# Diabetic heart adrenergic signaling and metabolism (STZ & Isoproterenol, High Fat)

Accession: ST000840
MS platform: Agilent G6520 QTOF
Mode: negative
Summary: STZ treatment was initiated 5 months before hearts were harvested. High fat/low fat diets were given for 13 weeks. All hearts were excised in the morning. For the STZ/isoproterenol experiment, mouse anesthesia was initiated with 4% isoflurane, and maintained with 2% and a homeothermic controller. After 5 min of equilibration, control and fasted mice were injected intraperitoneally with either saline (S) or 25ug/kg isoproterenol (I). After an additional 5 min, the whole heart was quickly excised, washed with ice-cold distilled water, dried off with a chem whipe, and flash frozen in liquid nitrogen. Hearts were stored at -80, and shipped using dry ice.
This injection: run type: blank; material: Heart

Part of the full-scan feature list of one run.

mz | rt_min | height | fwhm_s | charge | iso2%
599.234 | 4.31 | 1.8e3 | 59 | 1 | -
255.133 | 4.32 | 7.1e3 | 39 | - | -
406.158 | 4.32 | 2.4e3 | 57 | - | -
519.110 | 4.32 | 2.1e3 | 52 | 1 | -
255.233 | 4.36 | 1.8e5 | 15 | 1 | 2
465.130 | 4.36 | 1.4e3 | 7 | - | -
156.065 | 4.37 | 5.4e3 | 51 | - | -
174.031 | 4.37 | 3.0e3 | 44 | - | -
289.059 | 4.37 | 1.6e3 | 70 | - | -
297.245 | 4.39 | 9.6e3 | 18 | 1 | -
337.311 | 4.39 | 2.7e3 | 16 | - | -
234.042 | 4.39 | 1.6e3 | 41 | - | -
116.072 | 4.42 | 8.0e5 | 46 | 1 | -
1037.073 | 4.42 | 2.9e3 | 47 | - | -
271.104 | 4.42 | 2.2e3 | 40 | 1 | -
844.641 | 4.44 | 2.3e3 | 47 | 1 | 65
198.075 | 4.46 | 3.4e3 | 51 | - | -
819.631 | 4.46 | 1.6e3 | 42 | - | -
241.217 | 4.47 | 1.5e4 | 16 | 1 | 3
311.295 | 4.49 | 3.1e3 | 17 | - | -
635.209 | 4.51 | 2.7e3 | 66 | - | -
818.626 | 4.52 | 2.4e3 | 48 | - | -
267.232 | 4.52 | 1.4e3 | 18 | - | -
325.032 | 4.54 | 2.1e3 | 46 | - | -
227.202 | 4.59 | 3.0e4 | 15 | 1 | 3
835.651 | 4.70 | 1.5e3 | 10 | - | -
213.186 | 4.74 | 3.8e3 | 21 | - | -
269.215 | 4.75 | 3.9e3 | 23 | 1 | -
248.974 | 4.75 | 1.4e3 | 47 | - | -
287.001 | 4.85 | 2.1e3 | 12 | - | -
287.004 | 4.87 | 2.1e3 | 11 | - | -
299.258 | 4.92 | 1.7e3 | 12 | - | -
199.170 | 4.95 | 3.7e3 | 15 | 1 | -
211.080 | 5.04 | 1.4e3 | 29 | - | -
371.067 | 5.10 | 1.9e3 | 76 | - | -
194.907 | 5.12 | 2.5e3 | 50 | - | -
285.100 | 5.28 | 1.4e3 | 29 | - | -
293.177 | 5.35 | 1.7e3 | 18 | 1 | -
171.139 | 5.62 | 2.5e3 | 22 | - | -
232.924 | 5.73 | 1.4e3 | 140 | - | -
248.974 | 5.77 | 1.6e3 | 97 | - | -
861.674 | 5.83 | 1.6e3 | 179 | - | -
443.132 | 6.10 | 1.6e3 | 29 | - | -
157.124 | 6.16 | 2.8e4 | 19 | - | -
158.127 | 6.21 | 3.3e3 | 18 | - | -
194.907 | 6.23 | 2.0e3 | 95 | - | -
247.046 | 6.28 | 1.6e3 | 53 | - | -
285.100 | 6.31 | 1.5e3 | 107 | - | -
714.580 | 6.40 | 1.6e3 | 163 | - | -
835.645 | 6.43 | 2.2e3 | 226 | - | -
443.131 | 6.59 | 1.5e3 | 31 | - | -
859.689 | 6.64 | 2.3e3 | 174 | - | -
247.045 | 6.86 | 1.4e3 | 14 | - | -
285.098 | 6.88 | 1.4e3 | 16 | - | -
143.108 | 6.96 | 3.4e3 | 18 | - | -
110.978 | 6.96 | 2.9e3 | 14 | - | -
247.044 | 7.16 | 1.6e3 | 15 | - | -
223.029 | 7.24 | 3.3e3 | 58 | - | -
870.183 | 7.27 | 2.0e3 | 41 | 1 | -
867.186 | 7.34 | 2.8e3 | 53 | 1 | -
869.184 | 7.39 | 3.0e3 | 48 | - | -
239.060 | 7.41 | 3.1e3 | 52 | - | -
165.041 | 7.47 | 1.7e3 | 35 | - | -
313.079 | 7.51 | 1.6e3 | 33 | - | -
270.208 | 7.62 | 3.6e3 | 14 | - | -
129.092 | 7.62 | 2.8e3 | 12 | - | -
271.102 | 7.79 | 1.5e3 | 51 | - | -
211.080 | 7.82 | 1.5e3 | 63 | - | -
285.100 | 7.85 | 1.5e3 | 45 | - | -
194.909 | 8.07 | 2.2e3 | 119 | - | -
176.045 | 8.09 | 1.9e3 | 313 | - | -
247.049 | 8.09 | 1.4e3 | 32 | - | -
115.077 | 8.12 | 2.3e3 | 10 | - | -
233.002 | 8.20 | 1.5e3 | 38 | - | -
175.043 | 8.25 | 1.3e4 | 448 | - | -
245.104 | 8.30 | 1.7e3 | 12 | - | -
278.153 | 8.32 | 3.7e3 | 13 | 1 | 35
242.177 | 8.34 | 1.2e5 | 11 | 1 | 2
264.158 | 8.34 | 2.7e3 | 12 | - | -
300.136 | 8.35 | 2.9e3 | 12 | - | -
225.150 | 8.35 | 2.2e3 | 12 | 1 | -
302.133 | 8.35 | 1.4e3 | 10 | - | -
272.186 | 8.60 | 1.4e3 | 11 | - | -
245.103 | 8.67 | 1.6e3 | 12 | - | -
248.974 | 8.75 | 1.4e3 | 28 | - | -
228.162 | 8.77 | 2.6e3 | 12 | - | -
571.497 | 8.92 | 1.5e3 | 32 | - | -
121.030 | 8.98 | 2.3e3 | 13 | - | -
176.044 | 9.00 | 1.5e3 | 7 | - | -
233.002 | 9.00 | 1.5e3 | 75 | - | -
248.973 | 9.12 | 1.5e3 | 139 | - | -
233.044 | 9.18 | 1.5e3 | 45 | - | -
214.144 | 9.25 | 3.0e3 | 11 | - | -
214.146 | 9.28 | 2.7e3 | 13 | - | -
233.044 | 9.56 | 1.6e3 | 12 | - | -
116.965 | 9.76 | 2.6e3 | 81 | - | -
188.939 | 9.83 | 3.6e3 | 41 | - | -
246.898 | 9.84 | 2.4e3 | 44 | - | -
122.968 | 9.89 | 5.0e3 | 60 | - | -
180.927 | 9.89 | 2.0e3 | 51 | - | -
198.893 | 9.91 | 2.2e3 | 48 | - | -
258.848 | 9.91 | 1.4e3 | 38 | - | -
442.136 | 9.94 | 1.6e3 | 106 | - | -
256.852 | 9.99 | 1.9e3 | 35 | - | -
258.848 | 10.01 | 1.5e3 | 17 | - | -
210.932 | 10.21 | 1.4e3 | 14 | - | -
208.935 | 10.23 | 3.4e3 | 13 | - | -
92.929 | 10.23 | 3.2e3 | 19 | - | -
136.891 | 10.23 | 2.3e3 | 19 | - | -
94.926 | 10.23 | 2.2e3 | 20 | - | -
286.913 | 10.23 | 2.1e3 | 8 | - | -
312.908 | 10.23 | 2.0e3 | 10 | - | -
270.798 | 10.23 | 1.6e3 | 12 | - | -
258.922 | 10.24 | 5.4e3 | 10 | - | -
247.043 | 10.24 | 2.4e3 | 39 | - | -
150.887 | 10.24 | 2.1e3 | 17 | - | -
152.884 | 10.24 | 1.7e3 | 19 | - | -
268.801 | 10.26 | 2.8e3 | 14 | - | -
959.974 | 10.26 | 1.6e3 | 177 | - | -
266.804 | 10.26 | 1.5e3 | 12 | - | -
232.925 | 10.28 | 5.3e3 | 15 | - | -
194.906 | 10.28 | 1.5e3 | 21 | - | -
983.997 | 10.34 | 1.7e3 | 89 | - | -
256.852 | 10.36 | 1.7e3 | 35 | - | -
198.893 | 10.39 | 1.8e3 | 50 | - | -
246.898 | 10.44 | 1.9e3 | 28 | - | -
180.927 | 10.47 | 1.5e3 | 40 | - | -
141.017 | 10.49 | 5.3e3 | 153 | - | -
122.968 | 10.56 | 4.2e3 | 58 | - | -
188.939 | 10.57 | 2.9e3 | 53 | - | -
965.999 | 10.86 | 2.7e3 | 61 | 1 | -
176.983 | 11.10 | 1.5e3 | 43 | - | -
128.035 | 11.17 | 4.3e3 | 10 | - | -
325.029 | 11.30 | 1.5e3 | 41 | 1 | -
208.936 | 11.35 | 1.4e3 | 22 | - | -
959.974 | 11.39 | 1.5e3 | 179 | - | -
442.136 | 11.39 | 1.4e3 | 103 | - | -
194.909 | 11.52 | 1.6e3 | 40 | - | -
443.132 | 11.60 | 1.9e3 | 274 | - | -
635.210 | 11.70 | 1.4e3 | 121 | - | -
247.042 | 11.80 | 2.9e3 | 169 | - | -
116.966 | 12.03 | 1.5e3 | 94 | - | -
197.808 | 12.05 | 1.7e3 | 97 | - | -
325.027 | 12.13 | 2.1e3 | 142 | - | -
345.090 | 12.56 | 1.6e3 | 115 | - | -
274.053 | 12.71 | 1.8e3 | 142 | - | -
197.808 | 13.48 | 1.6e3 | 146 | - | -
325.022 | 14.17 | 1.4e3 | 17 | - | -
407.281 | 14.69 | 1.8e3 | 67 | - | -
489.280 | 14.84 | 1.4e3 | 74 | - | -
447.275 | 14.85 | 1.4e3 | 73 | - | -
198.955 | 15.02 | 1.5e3 | 101 | - | -
407.280 | 15.03 | 1.7e3 | 17 | - | -
196.904 | 15.32 | 1.5e3 | 104 | - | -
272.884 | 15.45 | 1.6e3 | 106 | - | -
447.277 | 15.48 | 1.5e3 | 49 | - | -
194.907 | 15.55 | 3.7e3 | 287 | - | -
247.043 | 15.65 | 1.6e3 | 93 | - | -
983.997 | 15.73 | 1.9e3 | 506 | - | -
489.280 | 15.88 | 1.5e3 | 86 | - | -
306.077 | 15.93 | 1.6e3 | 79 | - | -
325.025 | 15.96 | 1.4e3 | 105 | - | -
272.884 | 16.08 | 1.5e3 | 69 | - | -
283.265 | 16.10 | 1.4e3 | 90 | - | -
196.904 | 16.13 | 1.8e3 | 37 | - | -
268.902 | 16.24 | 1.4e3 | 84 | - | -
461.275 | 16.39 | 2.0e3 | 134 | - | -
828.990 | 16.78 | 1.4e3 | 534 | - | -
325.023 | 16.84 | 1.5e3 | 123 | - | -
194.908 | 16.97 | 3.0e3 | 77 | - | -
268.902 | 17.07 | 1.5e3 | 141 | - | -
310.903 | 17.11 | 2.0e3 | 87 | - | -
449.291 | 17.24 | 1.7e3 | 187 | - | -
807.991 | 17.27 | 2.6e3 | 426 | - | -
489.280 | 17.29 | 1.6e3 | 47 | - | -
461.273 | 17.32 | 2.4e3 | 64 | 1 | -
336.899 | 17.36 | 1.6e3 | 108 | - | -
433.296 | 17.77 | 4.1e3 | 235 | - | -
283.265 | 17.84 | 1.4e3 | 90 | - | -
449.291 | 17.90 | 1.4e3 | 75 | - | -
214.914 | 18.02 | 2.7e3 | 117 | - | -
503.276 | 18.07 | 1.5e3 | 54 | - | -
603.961 | 18.07 | 1.4e3 | 331 | - | -
198.955 | 18.10 | 1.8e3 | 204 | - | -
173.958 | 18.10 | 1.5e3 | 227 | - | -
234.923 | 18.17 | 4.9e3 | 232 | - | -
210.932 | 18.22 | 3.3e3 | 292 | - | -
255.234 | 18.22 | 1.5e3 | 69 | - | -
194.910 | 18.27 | 2.6e3 | 5 | - | -
288.910 | 18.30 | 5.6e3 | 212 | - | -
407.281 | 18.33 | 3.9e3 | 204 | - | -
208.935 | 18.38 | 7.0e3 | 261 | - | -
310.903 | 18.43 | 2.8e3 | 116 | - | -
447.276 | 18.45 | 1.8e3 | 196 | - | -
434.297 | 18.45 | 1.4e3 | 244 | - | -
461.273 | 18.47 | 2.7e3 | 99 | - | -
291.085 | 18.48 | 2.0e3 | 9 | - | -
329.031 | 18.50 | 7.4e3 | 11 | 1 | -
315.042 | 18.52 | 4.3e3 | 11 | - | -
709.943 | 18.55 | 1.8e3 | 309 | - | -
272.885 | 18.55 | 1.6e3 | 136 | - | -
312.906 | 18.55 | 1.5e3 | 92 | - | -
286.913 | 18.57 | 1.1e4 | 235 | - | -
196.904 | 18.60 | 2.1e3 | 163 | - | -
487.284 | 18.63 | 2.8e3 | 276 | - | -
489.280 | 18.63 | 1.9e3 | 82 | - | -
194.909 | 18.67 | 2.6e3 | 41 | - | -
161.842 | 18.70 | 2.4e3 | 13 | - | -
366.887 | 18.70 | 1.4e3 | 95 | - | -
344.006 | 18.73 | 5.5e3 | 11 | 1 | -
159.845 | 18.73 | 2.8e3 | 11 | - | -
336.900 | 18.80 | 2.3e3 | 105 | 1 | -
268.901 | 18.80 | 1.4e3 | 18 | - | -
309.102 | 18.83 | 1.6e3 | 17 | - | -
287.912 | 18.85 | 2.4e3 | 177 | - | -
172.958 | 18.86 | 1.1e4 | 272 | - | -
292.892 | 18.86 | 4.7e3 | 145 | - | -
154.948 | 18.88 | 7.9e3 | 228 | - | -
136.937 | 18.90 | 3.0e3 | 236 | - | -
364.890 | 18.91 | 2.6e3 | 106 | - | -
233.925 | 18.93 | 5.5e3 | 209 | - | -
258.922 | 18.93 | 4.1e3 | 219 | - | -
232.925 | 18.98 | 3.2e4 | 233 | - | -
407.295 | 19.10 | 3.2e3 | 9 | - | -
317.999 | 19.11 | 2.4e3 | 5 | - | -
489.294 | 19.11 | 1.6e3 | 9 | - | -
137.044 | 19.13 | 6.6e4 | 7 | - | -
241.019 | 19.13 | 1.0e4 | 7 | 1 | 6
318.996 | 19.13 | 8.4e3 | 7 | - | -
433.309 | 19.13 | 3.4e3 | 10 | 1 | -
119.036 | 19.15 | 2.3e4 | 9 | - | -
74.038 | 19.15 | 5.2e3 | 8 | - | -
198.971 | 19.15 | 2.7e3 | 7 | - | -
240.022 | 19.15 | 2.5e3 | 6 | - | -
396.972 | 19.15 | 2.0e3 | 8 | - | -
116.088 | 19.15 | 1.8e3 | 5 | - | -
175.061 | 19.16 | 4.6e3 | 6 | - | -
258.938 | 19.16 | 3.6e3 | 7 | - | -
136.041 | 19.16 | 1.8e3 | 6 | - | -
122.983 | 19.16 | 1.5e3 | 7 | - | -
194.912 | 19.30 | 2.4e3 | 11 | - | -
288.911 | 19.33 | 5.2e3 | 20 | - | -
433.296 | 19.40 | 3.6e3 | 125 | - | -
287.913 | 19.40 | 2.1e3 | 21 | - | -
196.907 | 19.40 | 1.7e3 | 11 | - | -
461.272 | 19.45 | 2.4e3 | 151 | - | -
265.043 | 19.48 | 2.1e4 | 9 | - | -
96.971 | 19.48 | 2.1e3 | 8 | - | -
138.970 | 19.48 | 1.7e3 | 7 | - | -
208.935 | 19.51 | 6.8e3 | 232 | - | -
449.291 | 19.56 | 1.4e3 | 131 | - | -
118.943 | 19.66 | 3.4e3 | 8 | - | -
194.909 | 19.66 | 3.2e3 | 19 | - | -
272.884 | 19.66 | 1.9e3 | 25 | - | -
252.915 | 19.66 | 1.8e3 | 7 | - | -
270.939 | 19.78 | 2.3e3 | 8 | - | -
309.103 | 19.78 | 1.8e3 | 14 | - | -
366.924 | 19.79 | 3.8e3 | 9 | - | -
289.944 | 19.79 | 1.7e3 | 10 | - | -
288.945 | 19.81 | 1.0e4 | 4 | - | -
198.955 | 19.81 | 4.7e3 | 13 | 1 | 11
407.281 | 19.83 | 3.7e3 | 133 | - | -
274.883 | 19.89 | 1.5e3 | 17 | - | -
312.907 | 19.93 | 1.7e3 | 54 | - | -
210.933 | 19.94 | 3.3e3 | 42 | - | -
288.911 | 19.99 | 5.5e3 | 229 | - | -
419.033 | 20.11 | 2.0e3 | 9 | - | -
361.075 | 20.12 | 4.9e4 | 9 | - | -
360.074 | 20.12 | 5.9e3 | 9 | - | -
194.910 | 20.12 | 3.0e3 | 46 | - | -
383.057 | 20.12 | 2.9e3 | 9 | - | -
174.956 | 20.16 | 1.4e3 | 29 | - | -
112.938 | 20.37 | 9.4e3 | 13 | - | -
121.029 | 20.42 | 2.3e3 | 10 | - | -
263.005 | 20.54 | 1.7e3 | 29 | - | -
174.954 | 20.56 | 1.8e3 | 27 | - | -
292.892 | 20.69 | 5.4e3 | 456 | - | -
312.906 | 20.69 | 2.2e3 | 71 | - | -
310.903 | 20.75 | 3.7e3 | 209 | - | -
286.913 | 20.80 | 1.1e4 | 471 | - | -
233.925 | 20.80 | 5.4e3 | 463 | - | -
364.890 | 20.80 | 2.8e3 | 211 | - | -
293.892 | 20.82 | 1.6e3 | 207 | - | -
255.233 | 20.84 | 1.4e3 | 91 | - | -
287.913 | 20.92 | 2.1e3 | 152 | - | -
366.890 | 20.94 | 1.6e3 | 117 | - | -
268.902 | 20.94 | 1.5e3 | 59 | - | -
232.925 | 20.97 | 3.3e4 | 467 | - | -
214.914 | 20.99 | 3.0e3 | 234 | - | -
195.906 | 21.25 | 6.2e3 | 15 | - | -
350.861 | 21.25 | 5.8e3 | 19 | - | -
273.883 | 21.25 | 5.5e3 | 15 | - | -
136.892 | 21.25 | 4.7e3 | 13 | - | -
270.893 | 21.25 | 1.6e3 | 12 | - | -
135.895 | 21.25 | 1.6e3 | 9 | - | -
194.906 | 21.27 | 3.4e4 | 16 | - | -
272.883 | 21.27 | 2.4e4 | 17 | - | -
134.895 | 21.27 | 1.4e4 | 13 | - | -
176.896 | 21.27 | 7.6e3 | 14 | 1 | 10
274.882 | 21.27 | 4.0e3 | 24 | - | -
192.911 | 21.27 | 2.1e3 | 22 | - | -
352.859 | 21.27 | 1.6e3 | 61 | - | -
159.893 | 21.27 | 1.5e3 | 16 | - | -
116.930 | 21.29 | 6.5e3 | 15 | - | -
196.905 | 21.29 | 4.4e3 | 33 | - | -
351.862 | 21.32 | 1.4e3 | 19 | - | -
176.901 | 21.82 | 1.6e3 | 13 | - | -
173.958 | 22.02 | 2.3e3 | 186 | - | -
294.994 | 22.45 | 8.6e3 | 10 | 1 | -
111.009 | 22.45 | 7.8e3 | 10 | 1 | -
301.015 | 22.45 | 4.9e3 | 9 | - | -
456.967 | 22.45 | 2.6e3 | 9 | 1 | -
293.997 | 22.45 | 2.4e3 | 10 | - | -
411.080 | 22.45 | 1.7e3 | 9 | - | -
191.020 | 22.46 | 3.0e4 | 10 | 1 | -
372.972 | 22.46 | 1.9e4 | 11 | 1 | 13
197.040 | 22.46 | 1.6e4 | 10 | - | -
378.991 | 22.46 | 9.4e3 | 10 | 1 | 14
450.949 | 22.46 | 4.4e3 | 10 | 1 | 15
116.026 | 22.46 | 4.0e3 | 9 | - | -
377.995 | 22.46 | 2.8e3 | 12 | - | -
371.975 | 22.48 | 5.0e3 | 11 | - | -
300.018 | 22.48 | 1.6e3 | 10 | - | -
116.962 | 22.55 | 1.6e3 | 52 | - | -
196.974 | 22.65 | 1.6e3 | 11 | - | -
196.978 | 22.66 | 1.6e3 | 9 | - | -
194.912 | 22.71 | 2.8e3 | 5 | - | -
210.931 | 22.79 | 2.1e3 | 8 | - | -
196.905 | 22.81 | 2.1e3 | 83 | - | -
194.908 | 23.03 | 2.4e3 | 7 | - | -
194.913 | 23.09 | 2.6e3 | 11 | - | -
174.956 | 23.16 | 2.1e3 | 260 | - | -
168.982 | 23.19 | 9.6e3 | 9 | - | -
324.937 | 23.19 | 8.0e3 | 10 | - | -
234.923 | 23.19 | 5.2e3 | 468 | - | -
78.960 | 23.19 | 5.0e3 | 10 | - | -
246.959 | 23.19 | 3.1e3 | 9 | - | -
402.914 | 23.21 | 4.1e3 | 11 | 1 | -
150.972 | 23.21 | 3.1e3 | 10 | - | -
228.949 | 23.21 | 2.5e3 | 9 | - | -
156.943 | 23.23 | 2.2e3 | 16 | - | -
480.891 | 23.23 | 1.9e3 | 11 | - | -
196.903 | 23.33 | 1.8e3 | 10 | - | -
274.880 | 23.36 | 1.7e3 | 10 | - | -
156.947 | 23.46 | 1.6e3 | 122 | - | -
337.899 | 23.47 | 1.7e3 | 120 | - | -
194.918 | 23.49 | 2.3e3 | 6 | - | -
173.958 | 23.64 | 2.7e3 | 227 | - | -
194.918 | 23.77 | 2.3e3 | 13 | - | -
335.902 | 24.17 | 2.0e3 | 161 | - | -
345.009 | 24.20 | 9.8e3 | 12 | - | -
343.996 | 24.20 | 3.6e3 | 92 | - | -
366.991 | 24.20 | 2.0e3 | 11 | - | -
122.968 | 24.25 | 1.9e3 | 426 | - | -
338.991 | 24.25 | 1.4e3 | 10 | - | -
196.905 | 24.27 | 2.2e3 | 191 | - | -
337.899 | 24.39 | 2.0e3 | 77 | - | -
255.233 | 24.45 | 1.4e3 | 189 | - | -
155.947 | 24.50 | 1.6e3 | 238 | - | -
274.882 | 24.52 | 1.9e3 | 199 | 1 | -
194.925 | 24.60 | 1.9e3 | 14 | - | -
397.866 | 24.77 | 1.4e3 | 120 | - | -
257.925 | 24.93 | 2.6e3 | 357 | - | -
314.907 | 25.02 | 1.6e3 | 44 | - | -
338.896 | 25.25 | 1.4e3 | 167 | - | -
474.843 | 25.51 | 1.7e3 | 152 | - | -
116.963 | 25.58 | 1.9e3 | 221 | - | -
337.899 | 25.63 | 1.9e3 | 104 | - | -
194.927 | 25.65 | 1.9e3 | 18 | - | -
314.906 | 25.73 | 1.4e3 | 51 | - | -
156.948 | 25.75 | 1.4e3 | 63 | - | -
136.937 | 25.83 | 4.5e3 | 441 | - | -
155.948 | 25.83 | 1.7e3 | 135 | - | -
396.866 | 25.88 | 4.0e3 | 273 | - | -
335.902 | 25.88 | 1.9e3 | 129 | - | -
258.922 | 25.98 | 8.8e3 | 595 | - | -
260.920 | 25.98 | 1.8e3 | 79 | - | -
338.898 | 25.99 | 1.4e3 | 48 | - | -
172.958 | 26.01 | 1.8e4 | 486 | - | -
312.908 | 26.01 | 3.0e3 | 315 | - | -
194.927 | 26.01 | 1.8e3 | 7 | - | -
263.006 | 26.06 | 2.9e3 | 173 | - | -
154.948 | 26.08 | 1.3e4 | 458 | - | -
440.873 | 26.08 | 1.5e3 | 209 | - | -
336.899 | 26.18 | 7.0e3 | 330 | - | -
259.922 | 26.23 | 1.9e3 | 328 | - | -
474.844 | 26.26 | 1.4e3 | 24 | - | -
432.265 | 26.46 | 1.6e3 | 30 | - | -
503.280 | 26.56 | 1.5e3 | 38 | - | -
661.372 | 26.59 | 1.5e3 | 24 | - | -
727.364 | 26.61 | 1.4e3 | 28 | - | -
673.368 | 26.62 | 1.6e3 | 30 | 1 | -
635.358 | 26.62 | 1.5e3 | 39 | - | -
288.910 | 26.66 | 4.9e3 | 202 | - | -
210.932 | 26.66 | 3.3e3 | 73 | - | -
699.380 | 26.66 | 2.1e3 | 21 | 1 | 65
433.296 | 26.67 | 4.2e3 | 40 | - | -
407.280 | 26.67 | 2.7e3 | 52 | - | -
461.279 | 26.67 | 2.5e3 | 43 | - | -
607.380 | 26.67 | 1.7e3 | 29 | - | -
